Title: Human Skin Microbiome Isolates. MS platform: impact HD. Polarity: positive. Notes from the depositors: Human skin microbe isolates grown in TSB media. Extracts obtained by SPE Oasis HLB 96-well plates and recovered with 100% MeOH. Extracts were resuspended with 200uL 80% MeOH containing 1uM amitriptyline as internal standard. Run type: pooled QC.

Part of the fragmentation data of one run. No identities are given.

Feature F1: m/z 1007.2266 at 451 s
856.195 2
1004.258 3
1005.229 100
1007.229 77

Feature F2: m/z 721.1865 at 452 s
223.049 4
237.065 13
238.065 6
239.064 10
285.994 5
300.052 6
355.062 11
356.061 6
357.061 18
358.058 5
359.020 7
360.021 6
361.016 10
431.084 5
551.328 4
685.436 42
686.445 5
721.186 100

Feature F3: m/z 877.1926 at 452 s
285.028 5
359.049 30
360.049 8
361.046 5
433.070 29
434.069 10
435.068 6
467.099 34
468.100 13
469.096 9
470.095 4
541.119 100
542.118 48
543.118 33
544.116 10
615.140 13
616.139 7
617.139 4

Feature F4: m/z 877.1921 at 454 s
211.003 3
285.026 4
359.049 31
360.050 9
361.047 6
433.071 27
434.070 12
435.068 5
467.097 40
468.097 17
469.097 11
541.119 100
542.119 49
543.118 30
544.118 13
615.139 12
616.139 7
617.138 5

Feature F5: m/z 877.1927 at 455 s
136.978 4
211.004 5
285.027 4
359.048 35
360.049 9
361.048 5
433.070 31
434.070 11
435.067 7
467.098 39
468.099 17
469.095 11
541.119 100
542.118 50
543.117 35
544.118 12
615.138 10
616.140 7

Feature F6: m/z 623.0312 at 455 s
290.916 6
291.925 7
331.946 9
333.939 7
351.952 11
373.958 6
393.965 32
395.957 8
413.967 14
415.968 16
455.984 22
457.979 11
475.991 25
477.987 51
540.003 100
541.007 14
558.014 35
623.032 92

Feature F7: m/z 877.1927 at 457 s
211.004 5
285.027 4
359.048 32
360.051 8
361.048 5
433.070 30
434.071 10
435.068 7
467.098 36
468.099 15
469.096 9
541.119 100
542.119 52
543.117 34
544.117 11
615.139 12
616.138 7
617.139 5

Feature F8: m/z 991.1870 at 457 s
359.048 4
433.070 4
467.097 4
541.115 9
542.118 8
543.120 3
855.211 100
856.211 83
857.211 69
858.209 37
859.208 12
860.211 5
877.181 2

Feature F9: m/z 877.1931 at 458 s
211.004 4
285.026 4
359.048 29
360.049 8
361.047 4
433.070 28
434.071 11
435.070 5
467.098 37
468.099 15
469.097 10
541.119 100
542.119 49
543.117 31
544.117 10
615.137 10
616.142 6
617.138 4

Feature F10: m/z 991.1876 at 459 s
359.050 5
360.051 3
433.073 3
434.071 3
467.098 4
541.120 5
542.122 4
543.122 4
855.211 100
856.211 91
857.205 64
858.211 30
859.209 11
860.216 7
861.214 2

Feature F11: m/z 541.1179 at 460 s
90.951 2
147.040 1
149.024 2
158.944 2
200.936 2
239.081 1
256.251 7
281.043 2
283.258 3
284.282 2
299.053 3
300.051 3
301.047 5
302.049 3
311.285 6
346.967 3
497.276 1
541.119 100

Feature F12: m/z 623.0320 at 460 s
125.969 6
289.931 7
290.924 6
331.946 10
351.951 6
373.959 5
393.965 24
395.960 7
413.972 19
415.968 17
455.985 26
475.990 19
477.986 45
540.004 100
541.007 15
558.014 31
620.433 5
623.031 90

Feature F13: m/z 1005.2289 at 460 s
226.934 4
300.053 2
355.062 2
372.096 2
467.100 2
855.203 2
855.251 2
856.212 5
857.206 4
1003.238 2
1005.228 100

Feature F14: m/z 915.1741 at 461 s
158.943 4
175.016 7
216.911 4
226.939 5
230.921 5
299.061 5
855.206 15
856.214 16
857.210 16
858.217 7
915.182 100

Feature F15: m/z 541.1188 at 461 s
149.024 1
150.025 1
167.037 2
200.935 1
256.250 3
283.036 1
284.281 1
299.051 3
300.053 2
301.051 6
302.051 1
303.045 1
311.285 2
346.966 1
347.969 1
361.024 1
417.031 1
541.119 100

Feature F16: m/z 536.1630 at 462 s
147.043 8
149.024 29
158.941 6
167.036 24
225.027 8
239.080 9
281.038 32
282.041 6
283.022 7
299.051 100
300.051 32
301.049 11
344.968 17
345.970 7
359.025 7
415.030 19
416.033 8
417.029 6

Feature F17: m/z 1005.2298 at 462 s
158.945 2
247.088 1
371.085 1
467.102 1
1003.260 2
1005.231 100

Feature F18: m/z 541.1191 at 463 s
147.044 1
149.025 1
158.944 1
167.035 1
169.034 1
256.251 2
281.040 1
282.041 1
283.041 1
283.254 1
284.282 1
299.051 2
300.054 3
301.049 3
311.287 2
346.966 2
417.023 1
541.118 100

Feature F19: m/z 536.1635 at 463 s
147.045 10
149.024 25
167.037 35
223.048 9
225.029 7
239.081 10
281.038 24
282.043 10
299.051 100
300.053 24
301.050 17
326.958 6
344.968 24
345.969 8
359.020 11
415.030 18
416.031 7
417.028 6

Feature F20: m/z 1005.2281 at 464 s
158.943 2
200.936 3
226.939 5
240.950 2
356.062 3
433.200 2
1003.237 2
1005.226 100

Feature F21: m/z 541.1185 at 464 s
149.024 1
150.025 1
167.036 1
226.029 1
256.249 1
257.251 1
281.035 1
283.040 1
283.250 1
299.053 2
300.051 2
301.049 3
302.049 1
311.285 1
312.289 1
328.956 1
346.969 2
541.118 100

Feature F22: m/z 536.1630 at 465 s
147.044 12
149.024 23
167.036 30
221.069 6
223.049 5
225.029 10
239.081 7
281.038 27
282.037 12
299.051 100
300.051 29
301.049 14
326.958 6
344.969 17
345.967 10
359.020 11
415.028 16
416.030 5

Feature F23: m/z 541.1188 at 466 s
149.024 1
151.021 1
167.037 1
239.080 1
256.250 1
257.255 1
281.040 1
282.040 1
283.038 2
284.287 1
299.052 3
300.052 2
301.050 4
302.048 1
311.284 1
346.964 1
417.032 1
541.118 100

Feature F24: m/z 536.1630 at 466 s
73.019 6
147.044 9
149.025 29
167.036 37
168.036 6
225.027 12
239.080 13
281.040 31
282.040 8
283.036 6
299.051 100
300.053 30
301.048 21
326.954 7
344.968 23
346.967 7
359.020 12
415.027 18

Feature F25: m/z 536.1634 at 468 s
147.045 12
149.024 31
167.036 25
223.049 6
225.027 9
239.081 10
281.040 38
282.043 10
299.052 100
300.052 30
301.048 15
326.958 6
344.968 18
359.022 10
360.019 7
415.029 20
416.029 7
417.026 7

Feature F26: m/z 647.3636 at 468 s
90.951 3
147.096 3
158.945 6
172.958 3
176.995 3
200.937 4
209.932 3
216.910 3
226.937 4
304.970 3
347.173 6
441.283 7
591.404 3
608.416 13
609.423 5
645.325 3
645.503 4
647.364 100

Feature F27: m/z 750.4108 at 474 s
88.086 3
158.946 3
198.957 2
226.935 4
240.951 3
685.436 7
693.359 2
694.345 2
709.383 100
710.385 46
711.380 49
712.380 20
713.384 2
750.401 2

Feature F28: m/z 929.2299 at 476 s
223.049 5
299.053 10
300.052 5
355.062 20
356.062 15
357.060 11
358.059 4
359.020 8
361.017 4
371.092 8
372.094 5
373.090 6
429.082 5
430.083 5
431.081 5
795.206 7
796.209 4
929.231 100

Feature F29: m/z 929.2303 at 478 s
223.048 6
284.999 5
299.050 10
300.051 5
355.062 23
356.064 15
357.061 14
358.062 3
359.020 9
360.021 7
361.019 4
371.093 7
372.094 6
373.091 6
429.083 8
430.082 4
431.086 4
929.230 100

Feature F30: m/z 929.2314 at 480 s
223.049 7
284.999 5
299.053 8
300.052 4
301.050 4
355.062 25
356.062 17
357.061 15
359.021 10
360.022 7
361.021 4
371.094 8
372.094 7
373.091 5
429.086 8
430.083 7
431.085 7
929.231 100

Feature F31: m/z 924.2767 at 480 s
223.049 17
225.028 8
284.999 17
297.071 8
299.051 36
355.062 100
356.062 39
357.059 23
359.021 43
360.022 12
361.019 8
371.093 36
372.096 13
373.087 10
429.084 33
430.085 11
431.082 8
445.115 11

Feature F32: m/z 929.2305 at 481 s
223.049 7
284.998 5
299.051 13
300.052 6
301.051 4
355.061 27
356.061 16
357.060 14
359.021 12
360.020 7
361.021 6
371.094 11
372.094 7
373.091 6
429.082 8
430.084 7
431.081 7
929.229 100

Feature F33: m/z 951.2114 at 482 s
211.004 3
359.049 8
433.070 35
434.071 14
435.069 9
467.099 27
468.099 13
469.097 8
507.092 15
508.092 6
541.119 100
542.120 53
543.116 31
544.116 9
615.140 20
616.141 12
617.138 8
618.133 3

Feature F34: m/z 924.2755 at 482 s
167.036 7
223.048 17
284.999 15
297.071 7
299.050 32
300.052 9
341.008 8
355.062 100
356.063 33
357.061 18
359.020 36
360.021 13
371.094 36
372.095 17
373.087 8
429.083 32
430.083 15
445.115 16

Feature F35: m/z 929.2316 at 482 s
223.049 6
284.999 7
299.051 13
300.050 5
301.051 5
355.061 30
356.063 20
357.060 18
359.021 13
360.021 8
361.019 6
371.094 9
372.094 7
373.090 6
429.083 8
430.086 6
431.080 7
929.231 100

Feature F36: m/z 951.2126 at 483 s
285.026 5
359.049 7
433.070 33
434.071 15
435.069 12
467.098 32
468.099 13
469.096 8
507.092 13
508.092 4
541.119 100
542.120 47
543.119 31
544.118 10
615.141 20
616.141 12
617.138 9
618.140 4

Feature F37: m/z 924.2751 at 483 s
223.049 18
281.039 7
284.999 18
297.072 7
299.051 36
300.053 8
355.062 100
356.063 37
357.060 20
359.020 38
360.021 10
371.093 41
372.094 13
373.086 11
429.083 33
430.085 13
431.082 10
445.114 12

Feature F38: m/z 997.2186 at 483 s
433.071 49
434.070 21
435.069 14
467.098 30
468.098 11
469.097 9
507.091 20
541.118 100
542.119 53
543.116 32
544.118 9
615.138 22
616.138 12
929.231 76
930.230 63
931.229 60
932.230 34
933.227 11

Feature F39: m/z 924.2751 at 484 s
223.049 21
281.039 9
284.999 19
299.052 33
300.052 12
341.008 10
355.062 100
356.063 36
357.060 22
359.021 37
360.020 14
371.093 39
372.094 13
373.086 9
429.083 34
430.084 15
431.082 8
445.114 12

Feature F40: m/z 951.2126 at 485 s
211.004 4
359.048 9
433.071 33
434.071 12
435.068 8
467.099 31
468.099 14
469.096 6
507.091 12
508.094 5
509.088 4
541.120 100
542.120 50
543.117 33
544.118 11
615.139 25
616.142 13
617.137 10

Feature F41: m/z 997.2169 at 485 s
359.049 11
433.070 62
434.071 21
435.067 13
467.097 29
468.102 13
469.096 11
507.091 19
541.119 100
542.119 45
543.117 37
615.140 23
616.142 12
929.229 73
930.232 69
931.230 59
932.227 29
933.226 13

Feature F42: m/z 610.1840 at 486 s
73.018 11
149.024 17
167.036 21
221.069 21
239.081 41
240.081 11
266.986 12
281.039 10
284.998 47
286.000 11
286.997 10
299.051 42
300.053 16
355.061 100
356.062 43
357.059 19
400.978 13
418.990 17

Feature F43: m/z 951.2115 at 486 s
226.934 14
359.049 13
433.068 45
434.073 17
435.068 6
467.097 36
468.098 20
469.092 13
507.091 16
508.089 7
541.119 100
542.120 58
543.114 40
544.112 7
615.139 32
616.139 12
617.136 12
948.203 6

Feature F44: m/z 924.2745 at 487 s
64.948 12
223.048 23
226.935 39
240.954 16
284.996 14
299.052 39
300.049 14
308.947 11
355.062 100
356.061 38
359.019 51
360.022 18
371.091 27
372.097 26
429.086 46
430.080 15
431.078 11
445.111 12

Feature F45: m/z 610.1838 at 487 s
73.018 12
149.025 22
167.036 19
221.069 21
239.081 51
240.081 11
266.987 14
281.040 12
284.998 51
285.999 13
299.051 50
300.052 13
344.968 10
355.061 100
356.061 37
357.060 23
415.032 10
418.989 19

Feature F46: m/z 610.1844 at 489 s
73.019 10
149.024 18
167.037 20
221.069 18
239.081 51
240.082 13
266.987 15
281.041 13
284.999 50
285.999 14
299.051 50
300.051 14
355.062 100
356.062 39
357.059 19
400.979 9
415.031 9
418.989 18

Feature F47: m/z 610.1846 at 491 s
73.019 14
149.024 21
167.037 26
221.069 22
239.081 54
240.082 12
266.987 14
281.040 15
284.999 53
285.999 14
299.051 53
300.051 14
355.062 100
356.063 41
357.061 20
400.979 10
415.033 11
418.991 18

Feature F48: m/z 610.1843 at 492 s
73.018 14
149.025 22
167.037 23
221.069 19
239.081 50
240.083 12
266.987 15
281.040 14
284.999 51
285.999 13
299.051 51
300.052 13
344.967 9
355.062 100
356.063 39
357.060 20
400.979 9
418.990 19

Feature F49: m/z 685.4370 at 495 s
685.437 100

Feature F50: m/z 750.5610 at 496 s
88.085 100
89.088 7
158.944 4
172.963 2
200.941 2
226.936 5
240.954 6
685.436 67
686.439 24
687.432 2
709.382 3
711.386 3
712.395 2

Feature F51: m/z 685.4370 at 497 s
685.437 100

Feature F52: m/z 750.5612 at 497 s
88.086 100
89.089 5
158.943 3
226.936 3
240.953 3
685.438 54
686.440 20
687.445 3
709.380 2

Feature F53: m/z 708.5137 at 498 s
158.946 4
439.199 19
440.201 6
495.262 81
496.265 25
497.276 5
551.327 100
552.330 39
553.331 6
607.392 79
608.394 46
609.402 12
663.455 57
664.456 27
665.457 5
705.381 3
705.443 3
705.519 4

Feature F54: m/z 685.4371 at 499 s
685.437 100

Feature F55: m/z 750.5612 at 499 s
88.085 100
89.089 9
226.934 4
685.436 77
686.439 26
687.441 6
703.443 3

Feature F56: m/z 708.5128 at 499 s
158.946 3
226.938 5
383.140 3
439.198 14
440.202 6
495.262 95
496.266 26
497.268 6
551.327 100
552.330 54
553.329 8
607.391 85
608.396 39
609.396 4
663.454 59
664.456 31
665.461 7
705.376 3

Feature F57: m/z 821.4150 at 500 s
226.937 3
685.436 100
686.440 51
687.441 13

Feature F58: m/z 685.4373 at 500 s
685.437 100

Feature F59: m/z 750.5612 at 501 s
88.085 92
89.089 9
158.944 3
226.936 3
685.438 100
686.443 24
687.443 7

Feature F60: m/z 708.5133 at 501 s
383.138 5
439.199 18
440.200 5
495.264 86
496.268 30
497.271 7
551.326 100
552.330 36
553.329 7
607.391 78
608.396 41
609.406 7
663.455 54
664.461 27
665.462 8
705.381 3
705.502 5
